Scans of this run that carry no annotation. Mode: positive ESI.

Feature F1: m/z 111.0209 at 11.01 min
Peak m/z | Abundance
79.9879 | 154
88.0038 | 999
88.9937 | 211
97.0099 | 647
98.0106 | 243
100.0119 | 365
101.0103 | 186
106.0135 | 307
109.0207 | 199
111.0212 | 365

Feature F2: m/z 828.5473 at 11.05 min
Peak m/z | Abundance
86.0958 | 49
117.0712 | 12
124.9962 | 12
146.9811 | 164
184.0727 | 312
185.0784 | 16
304.0893 | 15
441.2402 | 17
513.2397 | 17
557.3797 | 14
623.5026 | 54
624.5072 | 27
645.4832 | 334
646.4902 | 137
647.4877 | 33
650.5654 | 13
651.5304 | 24
741.4480 | 11
769.4091 | 13
769.4766 | 233
770.4163 | 18
770.4848 | 102
771.4883 | 24
775.5400 | 13
824.5829 | 15
825.6044 | 14
826.5880 | 11
828.5482 | 999

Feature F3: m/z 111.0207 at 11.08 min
Peak m/z | Abundance
78.9993 | 999
83.9995 | 228
88.0058 | 335
97.0095 | 321
98.0091 | 164
99.9983 | 278
100.0116 | 542
101.1372 | 193
102.9436 | 86
106.0161 | 457
109.0168 | 892
111.0218 | 214

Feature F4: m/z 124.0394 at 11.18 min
Peak m/z | Abundance
123.0553 | 999
123.0943 | 54
123.9635 | 19
124.0386 | 894
124.0864 | 513
124.1325 | 17

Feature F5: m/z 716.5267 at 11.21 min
Peak m/z | Abundance
184.0736 | 999
185.0765 | 51
575.5074 | 101
576.5054 | 30
716.5306 | 31

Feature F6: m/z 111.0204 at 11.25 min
Peak m/z | Abundance
79.0005 | 186
79.9956 | 198
83.9986 | 158
88.0040 | 886
93.0018 | 135
97.0102 | 999
98.0079 | 243
100.0138 | 615
101.0124 | 181
109.0206 | 186

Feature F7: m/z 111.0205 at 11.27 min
Peak m/z | Abundance
79.9986 | 124
88.0054 | 700
89.0056 | 339
93.0032 | 169
97.0091 | 999
99.0018 | 203
106.0156 | 68

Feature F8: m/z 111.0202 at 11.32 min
Peak m/z | Abundance
78.9996 | 182
79.9985 | 328
87.9546 | 314
88.0045 | 999
97.0086 | 700
98.0056 | 321
100.0168 | 255
100.1172 | 153

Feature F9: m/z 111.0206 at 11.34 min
Peak m/z | Abundance
79.0009 | 124
88.0049 | 999
97.0106 | 679
98.9978 | 124
100.0105 | 175
101.9485 | 160
109.0153 | 422

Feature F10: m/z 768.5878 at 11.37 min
Peak m/z | Abundance
86.0973 | 30
146.9817 | 121
184.0739 | 999
185.0770 | 72
269.2258 | 31
339.2897 | 67
563.5393 | 76
564.5470 | 64
585.5344 | 52
625.5208 | 395
626.5231 | 129
627.5347 | 102
629.5493 | 53
707.5114 | 36
709.5198 | 243
710.5192 | 105
765.5365 | 84
766.5428 | 381
768.5876 | 829

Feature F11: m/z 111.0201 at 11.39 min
Peak m/z | Abundance
78.9983 | 200
83.9973 | 109
88.0045 | 384
97.0088 | 999
97.9992 | 245
100.0170 | 105
101.0120 | 68
109.0180 | 166

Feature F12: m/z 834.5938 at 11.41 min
Peak m/z | Abundance
86.0967 | 48
124.9972 | 39
146.9821 | 150
184.0732 | 999
185.0751 | 78
207.9957 | 38
629.5574 | 34
649.5090 | 84
650.5167 | 52
651.5314 | 200
652.5386 | 78
653.4785 | 39
773.5121 | 38
774.5630 | 32
775.5388 | 54
777.4680 | 37
830.5582 | 41
832.5817 | 335
834.5943 | 378

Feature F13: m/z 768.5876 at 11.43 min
Peak m/z | Abundance
86.0948 | 42
146.9834 | 167
184.0732 | 999
185.0775 | 72
563.5380 | 146
564.5472 | 44
585.5197 | 50
586.5197 | 38
625.5144 | 133
626.5242 | 69
627.5215 | 72
631.4907 | 42
709.5140 | 315
710.5222 | 122
764.5659 | 37
765.5403 | 35
766.5452 | 128
768.5883 | 818

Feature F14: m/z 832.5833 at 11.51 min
Peak m/z | Abundance
146.9816 | 192
184.0730 | 999
185.0744 | 33
627.5393 | 35
629.5431 | 42
645.4806 | 37
649.5133 | 122
650.5232 | 46
650.5787 | 49
651.5306 | 144
652.5358 | 54
773.5115 | 73
774.5076 | 45
774.5685 | 35
775.5273 | 79
775.5732 | 32
777.4388 | 35
828.5547 | 102
829.5536 | 74
830.5536 | 81
832.5802 | 619

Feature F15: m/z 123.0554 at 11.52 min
Peak m/z | Abundance
96.0446 | 29
123.0554 | 999

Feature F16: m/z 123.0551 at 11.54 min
Peak m/z | Abundance
79.0171 | 25
123.0549 | 999

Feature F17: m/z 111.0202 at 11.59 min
Peak m/z | Abundance
79.0000 | 208
88.0044 | 999
89.0034 | 187
97.0105 | 361
100.0106 | 486
106.0159 | 222
109.0152 | 146
111.0215 | 229

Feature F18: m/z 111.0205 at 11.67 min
Peak m/z | Abundance
78.9992 | 261
83.9962 | 163
88.0062 | 375
89.0010 | 141
93.0043 | 147
97.0096 | 999
98.0082 | 147
98.9881 | 179
100.0127 | 331
109.0228 | 293

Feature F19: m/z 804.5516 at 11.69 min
Peak m/z | Abundance
86.0964 | 34
125.0002 | 45
146.9818 | 96
184.0735 | 999
185.0755 | 39
599.5026 | 39
621.4862 | 166
622.4883 | 83
745.4749 | 116
746.4804 | 70
802.5963 | 34
804.5508 | 547

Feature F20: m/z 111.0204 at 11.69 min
Peak m/z | Abundance
78.9981 | 991
84.9464 | 238
87.9247 | 261
88.0058 | 692
97.0096 | 999
98.0013 | 230
100.0142 | 838
106.0132 | 361
111.0205 | 100

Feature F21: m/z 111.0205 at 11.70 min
Peak m/z | Abundance
79.1148 | 246
79.9966 | 100
83.9977 | 128
88.0045 | 999
89.0018 | 128
97.0078 | 164
98.0005 | 265
100.0108 | 119
107.8965 | 50

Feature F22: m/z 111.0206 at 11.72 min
Peak m/z | Abundance
78.9982 | 198
88.0051 | 687
88.9994 | 114
91.0106 | 110
97.0116 | 999
100.0118 | 474
106.0148 | 195

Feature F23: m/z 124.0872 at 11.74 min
Peak m/z | Abundance
79.0544 | 37
124.0877 | 999

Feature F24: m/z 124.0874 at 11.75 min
Peak m/z | Abundance
96.0420 | 39
124.0867 | 999

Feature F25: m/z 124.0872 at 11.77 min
Peak m/z | Abundance
116.9731 | 39
124.0878 | 999

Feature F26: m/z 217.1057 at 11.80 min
Peak m/z | Abundance
133.9319 | 87
174.9518 | 87
217.1055 | 999

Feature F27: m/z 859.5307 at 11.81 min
Peak m/z | Abundance
86.0956 | 45
106.0465 | 33
119.0887 | 38
124.9987 | 33
146.9807 | 52
184.0738 | 999
203.1801 | 30
207.9998 | 33
305.9819 | 32
313.2713 | 40
361.2680 | 30
577.5154 | 30
599.5040 | 527
600.5049 | 206
601.5204 | 47
674.5135 | 35
677.5478 | 67
760.5875 | 40
797.4907 | 43
798.4979 | 43
856.5665 | 133
857.5167 | 65
857.5952 | 79

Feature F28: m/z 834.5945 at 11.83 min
Peak m/z | Abundance
86.0959 | 39
119.0860 | 33
146.9831 | 123
184.0738 | 999
185.0777 | 60
207.9991 | 84
627.5355 | 54
649.5189 | 82
650.5229 | 94
651.5296 | 107
652.5403 | 67
653.5480 | 48
773.5079 | 62
774.5015 | 53
774.5812 | 44
775.5208 | 61
832.5804 | 332
834.5923 | 308

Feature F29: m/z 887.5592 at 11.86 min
Peak m/z | Abundance
119.0856 | 67
157.1062 | 44
184.0701 | 207
191.1069 | 39
267.2690 | 61
269.2005 | 46
283.0199 | 38
288.2362 | 62
339.2858 | 113
340.2912 | 37
341.3054 | 314
342.3059 | 57
362.2714 | 50
624.2544 | 38
625.4201 | 76
625.5186 | 752
626.4428 | 46
626.5233 | 310
627.4766 | 59
627.5353 | 999
628.5367 | 439
629.5403 | 100
630.5526 | 56
705.5160 | 45
883.5139 | 43
883.5850 | 95
884.5027 | 93
885.6151 | 64

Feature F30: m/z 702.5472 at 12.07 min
Peak m/z | Abundance
123.1182 | 32
124.9956 | 41
184.0736 | 999
185.0787 | 87
313.2719 | 129
314.2811 | 72
339.2918 | 251
340.2915 | 46
364.2639 | 58
390.2794 | 52
561.5247 | 78
562.5374 | 47
563.5456 | 31
702.5484 | 330

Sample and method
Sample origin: Mus musculus
Instrument: Bruker impact HD (Q-TOF)
Study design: Maternal and fetal metabolites of pregnant mice at embryonic day 16.5 were profiled by LC-MS.
Run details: time: embryonic day 16.5
Study: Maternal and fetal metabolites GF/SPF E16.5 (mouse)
